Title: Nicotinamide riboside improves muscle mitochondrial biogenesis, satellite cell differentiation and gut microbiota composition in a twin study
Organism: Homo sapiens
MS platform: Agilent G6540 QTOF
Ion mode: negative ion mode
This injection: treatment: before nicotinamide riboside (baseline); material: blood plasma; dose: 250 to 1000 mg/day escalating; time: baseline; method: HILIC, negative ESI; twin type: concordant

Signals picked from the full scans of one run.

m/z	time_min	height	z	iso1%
294.984	1.03	1.9e3	-	-
368.992	1.03	1.9e3	-	-
130.993	1.03	1.8e3	-	-
531.002	1.03	1.7e3	-	-
550.999	1.03	1.7e3	-	-
570.997	1.03	1.7e3	-	-
484.997	1.03	1.7e3	-	-
450.995	1.03	1.7e3	-	-
176.999	1.03	1.6e3	-	-
284.997	1.03	1.6e3	-	-
474.994	1.03	1.6e3	-	-
291.003	1.03	1.5e3	-	-
576.997	1.03	1.5e3	-	-
238.994	1.03	1.5e3	-	-
627.001	1.03	1.5e3	-	-
548.999	1.03	1.5e3	-	-
366.999	1.03	1.5e3	-	-
449.001	1.03	1.5e3	-	-
602.995	1.03	1.5e3	-	-
412.996	1.03	1.5e3	-	-
516.998	1.03	1.4e3	-	-
655.001	1.03	1.4e3	1	45
402.997	1.03	1.4e3	-	-
386.996	1.03	1.4e3	-	-
555.001	1.03	1.4e3	-	-
442.999	1.03	1.4e3	-	-
739.004	1.03	1.4e3	-	-
659.003	1.03	1.4e3	-	-
362.994	1.03	1.4e3	-	-
761.005	1.03	1.4e3	-	-
476.995	1.03	1.4e3	-	-
260.997	1.03	1.4e3	-	-
502.995	1.03	1.3e3	-	-
68.996	1.04	1.2e4	-	-
129.056	1.04	6.6e3	-	-
244.986	1.04	3.3e3	-	-
276.993	1.04	3.1e3	-	-
226.993	1.04	2.6e3	-	-
259.000	1.04	2.4e3	-	-
118.993	1.04	2.1e3	-	-
384.998	1.04	2.1e3	-	-
306.997	1.04	2.0e3	-	-
302.992	1.04	1.9e3	-	-
318.991	1.04	1.7e3	-	-
400.996	1.04	1.7e3	-	-
324.993	1.04	1.7e3	-	-
180.989	1.04	1.7e3	-	-
432.995	1.04	1.7e3	-	-
230.988	1.04	1.7e3	-	-
468.996	1.04	1.6e3	-	-
456.996	1.04	1.6e3	-	-
466.997	1.04	1.6e3	-	-
406.996	1.04	1.6e3	-	-
448.306	1.04	1.6e3	-	-
293.176	1.04	1.6e3	-	-
512.995	1.04	1.6e3	-	-
240.992	1.04	1.6e3	-	-
338.996	1.04	1.6e3	-	-
352.993	1.04	1.6e3	-	-
418.997	1.04	1.5e3	-	-
506.993	1.04	1.5e3	-	-
524.995	1.04	1.5e3	-	-
304.993	1.04	1.5e3	-	-
254.990	1.04	1.5e3	-	-
631.001	1.04	1.5e3	-	-
342.989	1.04	1.5e3	-	-
508.996	1.04	1.5e3	-	-
332.998	1.04	1.5e3	-	-
481.001	1.04	1.5e3	-	-
505.001	1.04	1.5e3	-	-
420.996	1.04	1.5e3	-	-
470.996	1.04	1.4e3	-	-
242.989	1.04	1.4e3	-	-
594.997	1.04	1.4e3	-	-
540.998	1.04	1.4e3	-	-
250.995	1.04	1.4e3	-	-
511.001	1.04	1.4e3	-	-
187.006	1.04	1.4e3	-	-
619.002	1.04	1.4e3	-	-
424.995	1.04	1.3e3	-	-
444.992	1.04	1.3e3	-	-
599.002	1.04	1.3e3	-	-
504.998	1.05	1.9e3	-	-
384.994	1.05	1.8e3	-	-
274.994	1.05	1.7e3	-	-
394.990	1.05	1.6e3	-	-
382.998	1.05	1.6e3	-	-
429.000	1.05	1.5e3	-	-
350.997	1.05	1.5e3	-	-
322.995	1.05	1.4e3	-	-
417.000	1.05	1.4e3	-	-
486.998	1.05	1.4e3	-	-
344.987	1.05	1.4e3	-	-
572.999	1.05	1.3e3	-	-
538.999	1.06	1.3e3	-	-
286.992	1.07	1.5e3	-	-
356.997	1.08	2.0e3	-	-
115.040	1.10	7.3e3	-	-
318.988	1.11	1.5e3	-	-
423.000	1.11	1.5e3	-	-
568.361	1.12	3.6e3	-	-
588.331	1.12	1.9e3	-	-
356.993	1.15	1.3e3	-	-
564.331	1.19	5.7e3	1	30
530.303	1.19	1.4e3	-	-
505.001	1.19	1.4e3	-	-
540.331	1.20	1.1e4	1	31
608.318	1.20	2.3e3	1	29
612.331	1.22	2.7e3	1	40
588.330	1.24	8.2e3	1	32
636.348	1.24	1.5e3	-	-
568.361	1.25	1.6e4	1	27
294.986	1.25	1.6e3	-	-
590.345	1.26	3.3e3	1	33
356.993	1.26	1.4e3	-	-
1111.689	1.26	1.3e3	1	47
1089.707	1.27	2.0e3	1	62
586.315	1.27	1.6e3	1	30
566.346	1.28	2.0e4	1	30
1087.690	1.29	2.1e3	1	53
1085.676	1.30	2.0e3	1	67
632.318	1.30	1.4e3	-	-
564.331	1.31	2.3e4	1	28
1083.662	1.31	1.7e3	1	53
318.989	1.31	1.5e3	-	-
607.001	1.31	1.3e3	-	-
1059.663	1.33	4.4e3	1	59
540.331	1.35	5.0e4	1	25
1035.662	1.35	6.0e3	1	56
1530.999	1.35	1.4e3	1	75
480.310	1.36	2.0e3	1	26
530.301	1.37	1.4e3	1	35
608.318	1.38	3.0e3	1	32
538.314	1.38	3.0e3	1	30
368.995	1.40	1.5e3	-	-
584.357	1.41	3.2e3	-	-
264.993	1.41	1.9e3	-	-
390.999	1.41	1.7e3	-	-
344.988	1.41	1.4e3	-	-
426.991	1.41	1.3e3	-	-
89.025	1.44	1.6e3	-	-
350.991	1.44	1.5e3	-	-
226.995	1.44	1.4e3	-	-
244.987	1.45	1.6e3	-	-
512.300	1.46	3.1e3	-	-
556.326	1.47	1.4e3	-	-
458.992	1.47	1.3e3	-	-
356.998	1.49	1.6e3	-	-
416.998	1.49	1.4e3	-	-
300.991	1.49	1.3e3	-	-
466.998	1.50	1.4e3	-	-
576.251	1.51	2.6e3	-	-
574.250	1.51	2.3e3	1	42
376.990	1.51	1.6e3	-	-
182.825	1.51	1.4e3	-	-
324.990	1.56	2.7e3	-	-
322.992	1.56	1.8e3	-	-
89.024	1.57	2.3e3	-	-
279.039	1.57	1.8e3	-	-
357.056	1.58	8.9e3	1	14
243.062	1.58	5.6e3	-	-
289.068	1.58	4.6e3	-	-
333.094	1.58	4.1e3	-	-
374.991	1.58	1.6e3	-	-
318.985	1.62	1.3e3	-	-
356.994	1.68	1.6e3	-	-
350.993	1.70	1.6e3	-	-
326.991	1.80	1.7e3	-	-
524.279	1.81	6.6e3	1	29
468.999	1.82	1.3e3	-	-
500.279	1.84	6.0e3	1	29
228.038	1.87	2.1e3	-	-
480.310	1.88	2.2e3	-	-
314.991	1.88	1.4e3	-	-
456.993	1.89	1.5e3	-	-
478.293	1.90	2.2e3	1	27
185.031	1.90	2.1e3	-	-
350.991	1.90	1.5e3	-	-
476.278	1.97	4.7e3	1	30
263.104	1.98	6.7e3	1	13
377.097	1.98	1.5e3	-	-
452.278	2.01	2.9e3	-	-
157.037	2.01	2.4e3	-	-
244.987	2.04	1.5e3	-	-
374.992	2.05	1.6e3	-	-
372.996	2.08	1.4e3	-	-
416.999	2.08	1.3e3	-	-
182.032	2.12	2.4e3	-	-
268.987	2.29	1.5e3	-	-
553.000	2.42	1.3e3	-	-
408.993	2.47	1.5e3	-	-
144.992	2.47	1.4e3	-	-
209.067	2.50	1.0e4	1	9
199.038	2.50	3.5e3	-	-
390.996	2.50	1.3e3	-	-
276.993	2.53	1.7e3	-	-
294.985	2.53	1.4e3	-	-
350.992	2.54	1.5e3	-	-
244.986	2.57	1.6e3	-	-
228.038	2.59	2.4e3	-	-
244.986	2.69	1.4e3	-	-
374.991	2.79	1.5e3	-	-
358.995	2.81	1.9e3	-	-
563.001	2.85	1.4e3	-	-
356.995	2.95	1.5e3	-	-
294.985	2.98	1.5e3	-	-
440.996	3.00	1.8e3	-	-
194.989	3.00	1.6e3	-	-
308.998	3.05	1.6e3	-	-
350.991	3.08	1.3e3	-	-
716.689	3.17	2.4e3	-	-
632.728	3.17	2.4e3	-	-
800.650	3.17	2.3e3	1	33
884.610	3.17	2.2e3	-	-
968.574	3.17	2.0e3	1	37
1054.534	3.17	1.5e3	1	29
886.609	3.18	1.9e3	-	-
718.688	3.19	1.5e3	-	-
296.883	3.20	5.2e3	-	-
380.844	3.20	4.1e3	-	-
548.767	3.20	2.7e3	-	-
464.806	3.21	2.4e3	-	-
130.958	3.21	2.3e3	-	-
298.881	3.21	1.7e3	-	-
128.960	3.22	3.2e4	-	-
212.921	3.22	2.3e3	-	-
118.931	3.25	2.4e3	-	-
108.902	3.27	6.4e3	-	-
1004.077	3.28	1.6e3	-	-
283.083	3.37	2.5e3	-	-
110.899	3.38	5.1e3	-	-
332.697	3.38	1.7e3	-	-
1004.077	3.38	1.5e3	-	-
440.993	3.38	1.4e3	-	-
488.995	3.39	1.4e3	-	-
1006.077	3.39	1.4e3	-	-
416.997	3.39	1.4e3	-	-
468.993	3.39	1.4e3	-	-
384.993	3.39	1.4e3	-	-
324.991	3.39	1.4e3	-	-
374.991	3.39	1.3e3	-	-
94.925	3.40	2.0e3	-	-
358.996	3.40	1.8e3	-	-
498.997	3.40	1.5e3	-	-
258.764	3.40	1.5e3	-	-
132.868	3.40	1.5e3	-	-
500.995	3.40	1.4e3	-	-
458.994	3.40	1.4e3	-	-
1002.082	3.40	1.3e3	-	-
92.928	3.41	2.4e3	-	-
134.866	3.41	1.9e3	-	-
955.973	3.41	1.5e3	-	-
368.993	3.41	1.3e3	-	-
268.987	3.42	1.4e3	-	-
422.999	3.46	1.4e3	-	-
334.994	3.47	1.8e3	-	-
318.990	3.47	1.4e3	-	-
264.993	3.49	1.8e3	-	-
434.992	3.52	1.4e3	-	-
218.989	3.56	1.6e3	-	-
124.992	3.58	1.7e3	-	-
350.994	3.58	1.6e3	-	-
356.996	3.63	1.3e3	-	-
510.998	3.65	1.4e3	-	-
314.990	3.66	1.4e3	-	-
452.995	3.69	1.4e3	-	-
430.996	3.70	1.4e3	-	-
318.987	3.70	1.4e3	-	-
243.063	3.72	6.7e3	1	11
276.993	3.73	1.7e3	-	-
300.994	3.74	1.6e3	-	-
356.996	3.74	1.4e3	-	-
344.986	3.76	1.5e3	-	-
440.997	3.77	1.5e3	-	-
376.990	3.81	1.5e3	-	-
406.995	3.82	1.3e3	-	-
294.984	3.83	1.7e3	-	-
390.998	3.83	1.5e3	-	-
186.104	3.85	1.5e3	-	-
326.991	3.86	2.0e3	-	-
162.983	3.86	1.4e3	-	-
356.992	3.89	1.3e3	-	-
308.999	3.94	1.6e3	-	-
350.992	3.94	1.6e3	-	-
500.995	3.94	1.5e3	-	-
374.992	3.95	1.8e3	-	-
294.987	3.95	1.4e3	-	-
318.988	3.95	1.3e3	-	-
68.996	3.96	3.8e3	-	-
432.995	4.01	1.8e3	-	-
967.003	4.01	1.5e3	1	34
394.989	4.04	1.4e3	-	-
408.994	4.06	1.8e3	-	-
244.988	4.07	1.9e3	-	-
341.000	4.09	1.5e3	-	-
356.996	4.12	1.5e3	-	-
350.993	4.13	1.4e3	-	-
418.991	4.14	1.5e3	-	-
481.000	4.16	1.4e3	-	-
396.995	4.18	1.8e3	-	-
314.992	4.20	1.5e3	-	-
203.084	4.21	1.7e3	-	-
516.997	4.21	1.6e3	-	-
276.996	4.22	1.5e3	-	-
294.987	4.32	1.5e3	-	-
144.992	4.33	1.5e3	-	-
244.988	4.36	1.9e3	-	-
406.996	4.42	1.5e3	-	-
128.035	4.45	3.4e3	-	-
194.989	4.47	1.8e3	-	-
306.999	4.47	1.5e3	-	-
91.004	4.48	8.6e3	-	-
374.991	4.52	1.4e3	-	-
112.986	4.59	5.1e4	-	-
248.961	4.59	1.4e4	1	6
180.973	4.59	7.0e3	-	-
384.936	4.59	7.0e3	1	9
520.911	4.59	5.3e3	1	18
316.948	4.60	9.8e3	1	9
452.923	4.60	6.6e3	1	9
588.897	4.62	5.5e3	1	11
113.989	4.65	1.4e3	-	-
1200.784	4.66	1.4e3	1	33
996.821	4.67	1.8e3	-	-
656.885	4.68	3.4e3	1	14
928.834	4.68	1.9e3	-	-
1064.808	4.68	1.7e3	-	-
724.872	4.69	3.0e3	-	-
792.859	4.69	2.6e3	1	25
860.848	4.69	2.5e3	1	22
1268.769	4.69	1.5e3	-	-
1132.794	4.71	1.6e3	-	-
308.998	4.77	1.4e3	-	-
324.991	4.91	1.4e3	-	-
167.021	4.93	1.4e4	1	5
302.996	4.93	1.4e3	-	-
335.050	4.94	8.2e3	1	19
357.030	4.94	3.8e3	1	16
400.995	4.94	1.6e3	-	-
235.007	4.94	1.6e3	-	-
326.991	4.96	1.5e3	-	-
206.104	4.99	1.4e3	-	-
180.974	5.01	1.8e3	-	-
390.998	5.01	1.6e3	-	-
248.961	5.02	5.6e3	-	-
293.049	5.02	2.6e3	-	-
308.999	5.04	1.6e3	-	-
226.996	5.22	1.6e3	-	-
268.989	5.22	1.6e3	-	-
344.983	5.23	1.5e3	-	-
316.042	5.25	1.5e3	-	-
215.033	5.26	2.0e4	1	9
367.106	5.26	7.3e3	1	19
360.131	5.26	2.2e3	-	-
426.989	5.26	1.4e3	-	-
130.993	5.28	1.4e3	-	-
368.994	5.28	1.3e3	-	-
341.000	5.29	1.4e3	-	-
105.019	5.30	2.6e3	-	-
59.014	5.31	1.5e3	-	-
230.987	5.31	1.4e3	-	-
101.024	5.31	1.4e3	-	-
293.049	5.32	3.6e4	1	9
89.024	5.32	6.7e3	-	-
144.992	5.32	3.0e3	-	-
94.995	5.32	1.5e3	-	-
344.987	5.32	1.3e3	-	-
179.056	5.34	3.9e4	1	8
225.062	5.34	2.0e4	1	10
143.035	5.35	2.0e3	-	-
390.999	5.35	1.4e3	-	-
112.986	5.36	5.9e4	1	3
225.061	5.36	1.9e4	1	11
161.046	5.36	4.2e3	-	-
264.073	5.36	2.8e3	-	-
194.989	5.36	2.2e3	-	-
217.030	5.37	6.5e3	-	-
119.035	5.37	4.6e3	-	-
358.995	5.37	1.6e3	-	-
244.988	5.38	2.0e3	-	-
294.985	5.38	1.7e3	-	-
275.058	5.38	1.6e3	-	-
408.993	5.38	1.4e3	-	-
162.983	5.39	2.3e3	-	-
84.009	5.39	1.9e3	-	-
376.991	5.40	1.4e3	-	-
366.110	5.43	2.3e3	-	-
325.055	5.43	1.8e3	-	-
356.992	5.43	1.4e3	-	-
68.996	5.44	5.5e3	-	-
276.993	5.44	1.8e3	-	-
124.007	5.51	4.2e3	-	-
180.973	5.63	2.3e3	-	-
520.909	5.63	1.5e3	-	-
315.042	5.72	1.7e3	-	-
264.993	5.78	1.6e3	-	-
118.051	5.94	4.1e3	-	-
186.039	5.94	1.7e3	-	-
170.991	5.95	2.0e3	-	-
244.987	6.06	1.7e3	-	-
